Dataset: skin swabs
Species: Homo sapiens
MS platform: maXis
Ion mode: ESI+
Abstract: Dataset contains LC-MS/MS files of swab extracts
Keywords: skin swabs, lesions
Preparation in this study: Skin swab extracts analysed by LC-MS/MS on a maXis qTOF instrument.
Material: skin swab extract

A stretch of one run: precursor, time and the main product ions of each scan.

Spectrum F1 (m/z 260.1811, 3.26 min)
{"peaks": {"76.0813": 16, "130.1210": 51, "152.1081": 19, "162.0631": 14, "188.1231": 41, "214.1746": 10, "218.9756": 13, "242.0089": 9, "258.2542": 11, "260.1838": 100}}

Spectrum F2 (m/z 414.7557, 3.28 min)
{"peaks": {"89.0641": 18, "103.0391": 16, "124.0812": 19, "131.0710": 19, "133.0856": 100, "163.0926": 13, "168.1013": 13, "177.1106": 31, "213.1107": 13, "220.1430": 21, "221.1389": 15, "228.1198": 19, "265.1556": 12, "277.0963": 14, "287.1740": 14, "288.2047": 15, "353.2069": 18, "354.1204": 13, "381.1772": 14, "397.2357": 14, "406.2406": 12, "406.7514": 13}}

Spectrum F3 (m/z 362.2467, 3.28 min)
{"peaks": {"76.0385": 12, "93.0700": 13, "95.0499": 10, "113.0579": 12, "117.0891": 12, "119.0850": 12, "123.0753": 9, "123.1243": 10, "230.1331": 12, "231.1257": 11, "233.1907": 25, "249.1934": 14, "250.0967": 9, "251.2072": 25, "252.2017": 20, "261.1353": 10, "305.0905": 17, "308.2207": 22, "309.2305": 9, "326.2323": 100, "327.2391": 20, "344.2513": 23}}

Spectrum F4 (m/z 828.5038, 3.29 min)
{"peaks": {"93.0498": 100, "133.0597": 63, "133.0815": 76, "156.0760": 77, "271.1104": 58, "273.1341": 73, "279.1467": 66, "339.9110": 57, "368.9705": 85, "406.1771": 57, "406.2141": 63, "429.4254": 51, "443.1813": 58, "541.2886": 53, "659.2430": 69, "710.2144": 76, "720.7363": 90, "737.2369": 60, "746.9169": 58, "759.0746": 84, "795.9335": 63, "825.5085": 57}}

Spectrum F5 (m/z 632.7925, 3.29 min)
{"peaks": {"133.0862": 28, "144.0750": 30, "170.0235": 26, "177.1101": 23, "178.0062": 25, "331.0461": 22, "339.0186": 24, "352.3078": 25, "384.2365": 43, "522.8916": 22, "533.3420": 79, "533.8428": 51, "534.3417": 23, "535.8153": 100, "536.3242": 57, "538.2903": 85, "538.7899": 43, "539.2964": 28, "555.3536": 50, "578.2905": 38, "587.2687": 32, "631.2797": 24}}

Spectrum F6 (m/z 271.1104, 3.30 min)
{"peaks": {"174.0660": 19, "177.1284": 14, "188.0177": 15, "209.1117": 18, "225.1924": 15, "234.9404": 4, "237.1556": 20, "254.1700": 17, "254.9499": 18, "255.1953": 17, "271.1120": 100}}

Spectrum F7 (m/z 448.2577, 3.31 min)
{"peaks": {"89.0608": 59, "90.0632": 15, "133.0857": 100, "134.0867": 17, "177.1109": 38, "188.1043": 24, "210.1185": 14, "221.1414": 38, "232.1252": 12, "239.1474": 14, "243.1215": 11, "254.1424": 22, "265.1648": 22, "283.1697": 11, "428.2590": 16, "428.7616": 16, "436.7711": 46, "437.2743": 20, "437.7689": 12, "439.2504": 97, "439.7448": 11, "448.2578": 13}}

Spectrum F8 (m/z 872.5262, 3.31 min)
{"peaks": {"133.0870": 100, "177.1120": 78, "221.1359": 71, "233.0888": 25, "283.0636": 24, "338.8824": 29, "365.1474": 20, "374.7380": 19, "385.0342": 31, "430.7583": 21, "436.0130": 25, "440.2330": 22, "476.9246": 27, "492.2242": 19, "569.8168": 30, "622.1950": 24, "638.7776": 41, "704.3224": 32, "730.1028": 20, "818.9784": 34, "855.5351": 46, "867.7947": 32}}

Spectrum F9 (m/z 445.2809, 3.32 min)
{"peaks": {"89.0594": 100, "101.0590": 13, "133.0863": 58, "168.1073": 13, "177.1120": 51, "188.1009": 12, "210.1309": 11, "219.1281": 16, "221.1359": 23, "232.1306": 17, "235.1476": 13, "362.2133": 12, "387.2573": 14, "427.2879": 99, "427.7640": 12, "428.2627": 72, "428.3019": 18, "428.7798": 18, "431.1922": 16, "436.7745": 89, "437.2652": 11, "439.2547": 14}}

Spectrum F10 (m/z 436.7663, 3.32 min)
{"peaks": {"89.0613": 100, "90.0620": 23, "102.0701": 13, "131.0723": 21, "133.0871": 87, "134.0882": 19, "140.0873": 11, "155.0984": 19, "177.1104": 48, "191.0927": 9, "199.1252": 23, "221.1391": 17, "228.1159": 15, "233.0795": 18, "240.1177": 11, "243.1513": 37, "244.1538": 10, "250.1438": 10, "265.1544": 13, "428.2509": 11, "428.7597": 13, "435.2420": 12}}

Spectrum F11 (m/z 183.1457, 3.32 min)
{"peaks": {"88.9358": 9, "97.9690": 37, "113.9641": 7, "132.8772": 6, "138.9967": 6, "141.9588": 5, "147.9246": 4, "156.1359": 67, "157.1424": 13, "159.9668": 14, "183.1483": 100}}

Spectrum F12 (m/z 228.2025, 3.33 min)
{"peaks": {"111.1185": 29, "117.9338": 46, "145.9295": 24, "149.0577": 36, "150.0750": 41, "155.0677": 47, "183.1469": 100, "183.1706": 41, "185.1658": 51, "186.9535": 22, "211.1035": 15, "215.0179": 20}}

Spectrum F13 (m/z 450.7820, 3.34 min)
{"peaks": {"89.0599": 69, "103.0359": 16, "131.0661": 9, "133.0872": 74, "134.0881": 9, "176.0313": 10, "177.1111": 75, "193.0497": 97, "199.1236": 33, "216.0867": 8, "221.1418": 18, "237.0798": 11, "243.1541": 9, "274.1748": 14, "327.1648": 11, "353.2194": 15, "411.2464": 10, "415.1459": 9, "415.2508": 9, "431.1856": 19, "432.1917": 12, "449.2733": 100}}

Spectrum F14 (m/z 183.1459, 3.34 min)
{"peaks": {"77.0044": 5, "97.9706": 7, "98.9708": 4, "113.9617": 9, "141.9560": 58, "141.9886": 5, "143.9568": 7, "155.0845": 6, "156.1382": 100, "159.0178": 5, "159.9693": 20, "160.9677": 4, "161.1024": 9, "183.1491": 80}}

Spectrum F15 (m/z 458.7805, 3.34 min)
{"peaks": {"89.0603": 70, "102.0668": 7, "117.0937": 8, "130.0849": 6, "133.0864": 100, "134.0914": 6, "166.0872": 9, "175.0961": 7, "177.1103": 60, "199.1267": 16, "221.1379": 18, "222.1476": 7, "243.1540": 13, "265.1625": 11, "327.1973": 5, "353.2204": 6, "389.2389": 5, "397.2346": 8, "450.2762": 25, "450.7752": 14, "451.2747": 7, "458.7820": 16}}

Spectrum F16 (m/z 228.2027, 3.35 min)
{"peaks": {"128.9477": 60, "145.9611": 42, "152.9745": 67, "169.0953": 100, "184.1150": 84, "185.0518": 59, "209.9822": 49, "211.1281": 42, "221.1912": 58}}

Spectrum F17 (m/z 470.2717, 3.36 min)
{"peaks": {"89.0597": 53, "133.0853": 100, "166.0919": 10, "177.1133": 69, "188.0996": 14, "210.1197": 27, "221.1382": 20, "254.1419": 10, "265.1702": 15, "331.1723": 9, "439.7435": 12, "450.2765": 8, "450.7728": 23, "451.2754": 10, "458.7863": 9, "459.2954": 21, "459.7893": 14, "461.2664": 45, "461.7700": 32, "462.2677": 12, "462.7636": 8, "468.3179": 9}}

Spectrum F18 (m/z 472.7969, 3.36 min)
{"peaks": {"89.0599": 41, "131.0741": 14, "133.0855": 100, "144.0727": 31, "165.0078": 16, "166.0893": 21, "177.1105": 77, "191.1260": 13, "221.1360": 41, "232.1422": 20, "233.0689": 13, "254.1057": 19, "254.1469": 37, "265.1706": 25, "295.0240": 14, "419.1977": 12, "429.8596": 12, "442.8558": 13, "460.3059": 13, "461.7598": 28, "469.7955": 14, "470.2535": 18}}

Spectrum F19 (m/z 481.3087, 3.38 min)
{"peaks": {"89.0630": 100, "102.0663": 39, "115.9591": 25, "131.0705": 31, "133.0636": 25, "133.0840": 59, "159.9845": 31, "175.0914": 30, "176.1055": 27, "177.1160": 81, "197.1671": 36, "210.1152": 29, "215.0580": 30, "221.1425": 66, "252.1647": 41, "254.1349": 33, "265.1656": 26, "277.1175": 27, "279.1141": 40, "417.9014": 33, "472.2857": 76, "479.2462": 76}}

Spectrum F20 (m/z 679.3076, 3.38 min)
{"peaks": {"133.0838": 56, "134.0870": 21, "175.0963": 24, "199.1251": 37, "227.0954": 21, "273.0670": 21, "324.7585": 21, "390.6975": 34, "447.9746": 29, "579.8399": 75, "580.3277": 25, "582.3235": 100, "582.8239": 28, "582.8574": 32, "583.8876": 21, "599.8807": 51, "620.3309": 21, "620.8199": 24, "630.3020": 31, "633.2930": 33, "661.2994": 20, "676.3669": 23}}

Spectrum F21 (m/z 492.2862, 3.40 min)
{"peaks": {"89.0603": 39, "124.0777": 7, "133.0852": 100, "166.0901": 9, "177.1104": 49, "188.1029": 15, "193.0505": 38, "210.1166": 11, "221.1387": 11, "230.1626": 7, "232.1329": 8, "237.0762": 19, "309.1892": 15, "362.7294": 7, "472.3144": 9, "475.2325": 10, "480.7912": 11, "481.2989": 8, "481.8018": 7, "483.2754": 23, "483.7833": 24, "490.3106": 15}}

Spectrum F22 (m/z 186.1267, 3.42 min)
{"peaks": {"109.1032": 12, "126.9406": 9, "139.0054": 9, "145.1064": 22, "152.1053": 12, "163.1143": 100, "163.1386": 11, "186.1269": 44}}

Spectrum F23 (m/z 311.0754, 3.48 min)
{"peaks": {"92.0495": 1, "108.0435": 2, "109.0484": 1, "156.0116": 8, "156.0758": 14, "157.0101": 1, "173.0576": 1, "218.0236": 2, "230.0773": 1, "245.1009": 3, "311.0798": 100}}

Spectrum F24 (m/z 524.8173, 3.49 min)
{"peaks": {"89.0599": 88, "119.0756": 11, "124.0820": 14, "133.0855": 100, "134.0908": 29, "177.1080": 55, "178.1160": 12, "210.1183": 12, "221.1331": 37, "230.1521": 12, "263.0822": 11, "265.1562": 12, "276.1578": 12, "283.1721": 14, "323.1495": 13, "353.2119": 15, "453.3057": 17, "460.9724": 11, "469.2510": 12, "498.2296": 16, "501.6051": 11, "516.3116": 13}}

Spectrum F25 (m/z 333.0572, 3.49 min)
{"peaks": {"80.9471": 25, "159.0823": 20, "218.2008": 16, "228.2256": 2, "231.8363": 11, "233.0701": 7, "251.2305": 4, "268.0864": 8, "268.1659": 13, "270.1960": 10, "284.0877": 9, "290.1729": 17, "298.0709": 13, "302.8978": 9, "315.1590": 12, "319.1295": 10, "331.1822": 11, "333.0597": 100}}

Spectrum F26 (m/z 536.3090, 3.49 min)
{"peaks": {"89.0589": 65, "102.0653": 9, "117.0899": 10, "124.0855": 15, "133.0863": 100, "134.0897": 11, "155.1014": 19, "177.1104": 69, "193.0489": 24, "199.1235": 13, "221.1397": 43, "228.1183": 12, "237.0734": 10, "265.1662": 11, "309.1865": 12, "327.2022": 10, "333.0628": 26, "469.9294": 10, "503.2352": 9, "519.2443": 19, "525.3211": 17, "527.3146": 12}}

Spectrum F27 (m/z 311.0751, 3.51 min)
{"peaks": {"92.0487": 9, "108.0428": 8, "156.0119": 18, "156.0549": 8, "177.1049": 2, "197.2279": 9, "214.0953": 4, "218.0565": 3, "221.1618": 10, "223.0669": 11, "245.0944": 16, "252.1103": 9, "263.1263": 6, "293.1630": 5, "293.2197": 5, "295.2303": 6, "307.2899": 4, "309.1296": 6, "311.0775": 100}}

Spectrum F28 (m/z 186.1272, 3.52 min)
{"peaks": {"96.9602": 31, "99.0679": 31, "101.0396": 21, "123.1209": 18, "127.0817": 42, "135.0797": 10, "145.1011": 38, "161.9676": 19, "163.1142": 100, "167.1099": 25, "167.8365": 13, "186.1278": 22}}

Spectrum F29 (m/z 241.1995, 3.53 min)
{"peaks": {"123.1173": 7, "135.1209": 4, "140.1423": 3, "195.0905": 4, "223.1068": 5, "224.1593": 5, "225.1102": 4, "225.1457": 4, "241.2016": 100}}

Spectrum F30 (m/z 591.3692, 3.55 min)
{"peaks": {"89.0593": 33, "133.0879": 48, "177.1131": 46, "181.0998": 20, "187.1315": 17, "205.1342": 19, "223.1655": 16, "243.1457": 17, "245.1172": 15, "249.0583": 22, "355.2069": 17, "369.0417": 18, "386.2018": 20, "416.2610": 17, "441.3960": 17, "448.1898": 17, "514.6508": 26, "529.0190": 25, "579.3279": 18, "579.8004": 17, "582.8652": 100, "583.3898": 36}}
